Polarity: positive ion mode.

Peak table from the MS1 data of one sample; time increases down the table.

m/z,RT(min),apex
489.329,17.11,2.6e1
366.311,17.11,1.6e1
610.601,17.12,8.7e1
566.558,17.12,8.4e1
652.654,17.12,7.5e1
678.666,17.12,6.1e1
595.584,17.12,5.8e1
643.582,17.12,5.1e1
671.613,17.12,4.1e1
687.639,17.12,3.5e1
934.509,17.12,3.3e1
399.311,17.12,3.3e1
103.960,17.12,2.1e1
273.167,17.12,1.8e1
580.569,17.12,7.8e1
536.509,17.12,6.7e1
605.569,17.12,6.5e1
591.553,17.12,6.5e1
661.631,17.12,5.2e1
631.578,17.12,5.2e1
577.539,17.12,5.2e1
561.496,17.12,3.5e1
716.696,17.12,3.4e1
385.288,17.12,3.0e1
691.675,17.12,2.5e1
424.363,17.12,2.4e1
452.397,17.12,1.8e1
550.521,17.13,6.4e1
615.547,17.13,5.8e1
548.496,17.13,5.6e1
642.572,17.13,4.7e1
700.668,17.13,4.1e1
696.645,17.13,4.1e1
441.294,17.13,3.4e1
520.482,17.13,3.2e1
438.382,17.13,2.5e1
564.533,17.14,8.2e1
182.189,17.14,5.7e1
563.514,17.14,5.7e1
641.566,17.14,5.4e1
443.329,17.14,4.1e1
544.473,17.14,2.5e1
894.485,17.14,2.4e1
355.277,17.14,2.4e1
632.594,17.15,8.7e1
357.263,17.15,4.1e1
639.648,17.15,4.0e1
853.438,17.15,3.0e1
728.648,17.15,2.3e1
498.501,17.15,2.3e1
538.522,17.16,6.6e1
554.551,17.16,6.2e1
576.534,17.16,6.1e1
589.531,17.16,5.0e1
665.656,17.16,4.5e1
734.698,17.16,4.2e1
676.648,17.17,7.9e1
607.579,17.17,7.7e1
619.579,17.17,7.4e1
621.586,17.17,7.1e1
661.622,17.17,6.1e1
565.540,17.17,5.2e1
706.679,17.17,5.1e1
560.511,17.17,4.4e1
586.526,17.17,4.3e1
535.485,17.17,3.9e1
521.475,17.17,2.8e1
473.340,17.17,2.7e1
748.722,17.17,2.7e1
705.703,17.17,2.7e1
493.446,17.17,2.0e1
647.619,17.17,6.2e1
549.501,17.17,5.5e1
567.547,17.17,5.1e1
534.493,17.17,4.5e1
487.361,17.17,4.5e1
669.587,17.17,3.5e1
660.623,17.18,8.2e1
602.553,17.18,6.1e1
680.675,17.18,5.4e1
643.571,17.18,5.1e1
571.468,17.18,3.4e1
714.663,17.18,3.3e1
103.956,17.18,2.7e1
648.624,17.19,8.6e1
596.598,17.19,8.4e1
666.668,17.19,6.5e1
663.646,17.19,6.0e1
700.639,17.19,5.4e1
146.980,17.19,4.1e1
717.658,17.19,4.0e1
689.531,17.19,2.8e1
217.102,17.19,2.7e1
380.334,17.19,2.7e1
711.656,17.19,2.7e1
650.640,17.20,8.3e1
552.542,17.20,7.2e1
629.559,17.20,5.7e1
601.525,17.20,5.5e1
586.518,17.20,4.1e1
528.412,17.20,2.8e1
436.368,17.20,2.1e1
672.611,17.21,7.4e1
635.613,17.21,6.6e1
577.531,17.21,6.3e1
642.578,17.21,5.2e1
581.571,17.21,5.1e1
655.585,17.21,5.1e1
537.502,17.21,4.2e1
599.517,17.21,4.2e1
712.649,17.21,4.0e1
506.463,17.21,3.1e1
542.547,17.21,2.8e1
366.321,17.21,2.4e1
590.550,17.22,8.7e1
566.552,17.22,8.3e1
617.554,17.22,7.4e1
686.636,17.22,5.9e1
696.649,17.22,5.3e1
419.312,17.22,4.3e1
523.488,17.22,3.7e1
728.684,17.22,3.6e1
750.710,17.22,3.4e1
498.485,17.22,2.7e1
633.594,17.23,7.0e1
605.567,17.23,6.7e1
673.610,17.23,5.7e1
539.519,17.23,4.4e1
573.502,17.23,3.9e1
494.464,17.23,3.9e1
526.430,17.23,3.4e1
725.662,17.23,3.0e1
129.988,17.23,2.7e1
480.448,17.23,2.0e1
621.592,17.23,7.6e1
690.654,17.23,6.8e1
589.536,17.23,5.2e1
699.612,17.23,4.9e1
657.591,17.23,4.6e1
546.490,17.23,3.9e1
102.127,17.23,3.6e1
545.466,17.23,3.5e1
747.544,17.23,3.3e1
394.343,17.23,2.5e1
473.338,17.23,2.1e1
753.691,17.23,1.6e1
568.561,17.24,7.9e1
596.589,17.24,7.6e1
637.617,17.24,6.2e1
644.593,17.24,6.2e1
524.500,17.24,5.3e1
722.676,17.24,5.2e1
563.526,17.24,4.7e1
714.677,17.24,4.7e1
670.605,17.24,4.6e1
559.485,17.24,3.6e1
429.314,17.24,3.3e1
518.460,17.24,3.2e1
760.724,17.24,2.9e1
521.466,17.24,2.9e1
729.637,17.24,2.5e1
933.505,17.24,2.4e1
575.394,17.24,2.2e1
652.643,17.25,8.0e1
635.605,17.25,6.8e1
605.555,17.25,6.0e1
718.677,17.25,5.9e1
706.682,17.25,5.1e1
522.493,17.25,4.6e1
710.665,17.25,4.5e1
584.597,17.25,4.1e1
674.643,17.26,8.0e1
633.599,17.26,7.0e1
616.566,17.26,6.2e1
704.661,17.26,5.6e1
560.505,17.26,5.0e1
653.605,17.26,5.0e1
441.289,17.26,4.4e1
146.984,17.26,4.3e1
445.310,17.26,3.3e1
621.407,17.26,2.3e1
761.569,17.26,1.8e1
491.423,17.26,1.8e1
658.613,17.27,7.0e1
688.631,17.27,6.4e1
680.670,17.27,5.9e1
645.586,17.27,5.7e1
575.514,17.27,4.7e1
671.613,17.27,4.6e1
508.474,17.27,3.7e1
655.570,17.27,3.7e1
744.704,17.27,3.3e1
484.471,17.27,2.0e1
481.445,17.27,1.6e1
609.597,17.28,6.4e1
519.452,17.28,2.8e1
719.510,17.28,2.1e1
483.457,17.28,2.0e1
649.618,17.28,6.8e1
540.536,17.28,5.2e1
677.653,17.28,4.5e1
547.482,17.28,4.3e1
730.691,17.28,3.9e1
422.366,17.28,3.0e1
438.375,17.28,2.4e1
614.539,17.29,7.1e1
603.548,17.29,6.6e1
675.644,17.29,5.3e1
549.509,17.29,4.6e1
585.511,17.29,3.3e1
102.131,17.29,3.1e1
754.653,17.29,2.8e1
537.499,17.30,3.7e1
583.587,17.30,3.7e1
689.666,17.30,3.3e1
529.421,17.30,2.9e1
517.433,17.30,2.4e1
506.468,17.30,2.3e1
408.351,17.30,2.0e1
630.570,17.31,7.5e1
658.598,17.31,6.7e1
701.646,17.31,4.4e1
357.257,17.31,3.9e1
265.962,17.31,2.6e1
701.398,17.32,7.6e1
644.602,17.32,6.2e1
535.483,17.32,4.1e1
561.501,17.32,3.9e1
748.713,17.32,3.3e1
445.303,17.32,2.9e1
678.656,17.33,6.2e1
681.469,17.33,6.1e1
563.516,17.33,5.0e1
845.625,17.33,2.8e1
567.553,17.34,4.8e1
659.605,17.34,4.7e1
526.527,17.34,3.9e1
1347.864,17.34,2.8e1
380.327,17.34,1.6e1
608.604,17.34,8.2e1
652.655,17.34,6.9e1
631.580,17.34,6.3e1
700.657,17.34,4.7e1
524.508,17.34,4.1e1
146.980,17.34,3.9e1
683.600,17.34,3.4e1
569.571,17.34,3.3e1
517.444,17.34,2.7e1
648.630,17.35,7.3e1
595.580,17.35,7.0e1
644.589,17.35,6.3e1
371.278,17.35,2.6e1
791.532,17.35,2.2e1
355.278,17.35,2.1e1
335.278,17.35,1.5e1
632.595,17.36,8.0e1
587.528,17.36,4.7e1
537.511,17.36,3.9e1
559.476,17.36,3.6e1
520.479,17.36,2.7e1
484.386,17.36,2.3e1
440.350,17.36,2.2e1
112.084,17.36,1.7e1
692.671,17.37,6.3e1
687.618,17.37,4.4e1
556.562,17.37,2.7e1
678.666,17.38,6.7e1
588.532,17.38,6.5e1
619.575,17.38,6.4e1
675.626,17.38,5.7e1
706.670,17.38,5.0e1
597.485,17.38,2.0e1
550.522,17.39,6.8e1
534.482,17.39,4.5e1
627.537,17.39,3.5e1
613.542,17.39,3.4e1
639.654,17.39,2.8e1
656.580,17.39,5.5e1
567.550,17.39,4.6e1
112.086,17.39,2.8e1
638.621,17.40,7.7e1
595.589,17.40,6.0e1
581.569,17.40,5.0e1
509.468,17.40,2.8e1
766.721,17.40,2.7e1
662.629,17.41,8.3e1
635.600,17.41,7.0e1
536.499,17.41,6.7e1
591.534,17.41,5.9e1
524.495,17.41,5.4e1
551.518,17.41,5.0e1
747.522,17.41,5.0e1
526.523,17.41,4.1e1
707.688,17.41,2.9e1
102.090,17.41,2.7e1
391.280,17.41,2.6e1
380.332,17.41,2.2e1
616.558,17.42,7.7e1
676.652,17.42,7.2e1
605.560,17.42,7.0e1
688.649,17.42,6.4e1
704.672,17.42,5.4e1
553.542,17.42,4.2e1
712.640,17.42,4.1e1
406.331,17.42,3.3e1
558.486,17.42,3.0e1
424.355,17.42,2.4e1
762.688,17.42,2.2e1
596.596,17.43,8.4e1
657.594,17.43,4.4e1
724.657,17.43,4.0e1
512.504,17.43,3.6e1
217.107,17.43,2.7e1
440.366,17.43,2.4e1
273.170,17.43,2.0e1
622.617,17.44,8.4e1
647.606,17.44,6.7e1
698.627,17.44,5.0e1
643.566,17.44,4.6e1
401.286,17.44,4.4e1
533.471,17.44,3.3e1
660.624,17.45,7.8e1
658.610,17.45,6.9e1
587.518,17.45,6.1e1
548.504,17.45,5.8e1
710.682,17.45,4.8e1
443.323,17.45,3.7e1
655.569,17.45,3.5e1
684.195,17.45,2.8e1
634.618,17.45,8.2e1
674.633,17.45,8.1e1
582.581,17.45,7.4e1
621.596,17.45,7.2e1
603.541,17.45,6.3e1
665.639,17.45,5.5e1
547.491,17.45,4.3e1
445.311,17.45,4.2e1
527.510,17.45,3.2e1
464.408,17.45,2.1e1
561.500,17.46,4.3e1
559.492,17.46,3.7e1
570.469,17.46,3.5e1
406.318,17.46,2.7e1
610.606,17.47,8.0e1
635.614,17.47,6.5e1
615.543,17.47,5.3e1
601.517,17.47,5.1e1
716.659,17.47,5.0e1
586.512,17.47,4.9e1
537.499,17.47,4.6e1
339.345,17.47,3.8e1
103.953,17.47,2.5e1
574.514,17.48,6.3e1
540.535,17.48,5.6e1
673.622,17.48,5.5e1
675.646,17.48,5.2e1
702.659,17.48,5.1e1
560.509,17.48,4.9e1
657.586,17.48,4.8e1
519.462,17.48,3.1e1
484.386,17.48,2.2e1
648.632,17.49,8.4e1
633.595,17.49,6.5e1
129.992,17.49,2.2e1
766.508,17.50,5.8e1
357.258,17.50,3.8e1
833.478,17.50,3.6e1
391.275,17.50,2.8e1
753.392,17.50,7.8e1
536.507,17.50,5.9e1
553.534,17.50,5.4e1
685.427,17.50,5.1e1
821.580,17.50,3.8e1
644.585,17.51,7.2e1
534.495,17.51,4.5e1
539.515,17.51,4.2e1
529.421,17.51,2.2e1
680.456,17.51,2.1e1
576.535,17.52,7.1e1
688.643,17.52,6.7e1
651.634,17.52,6.1e1
562.522,17.52,6.1e1
546.490,17.52,3.8e1
520.479,17.52,3.2e1
516.432,17.52,2.0e1
796.725,17.52,1.5e1
635.604,17.53,7.1e1
623.610,17.53,6.3e1
661.633,17.53,5.4e1
587.506,17.53,5.2e1
549.500,17.53,5.1e1
700.643,17.53,4.9e1
696.632,17.53,4.9e1
627.558,17.53,3.9e1
738.689,17.53,3.7e1
735.709,17.53,3.2e1
527.529,17.53,2.4e1
579.538,17.54,6.7e1
666.649,17.54,6.2e1
603.551,17.54,6.0e1
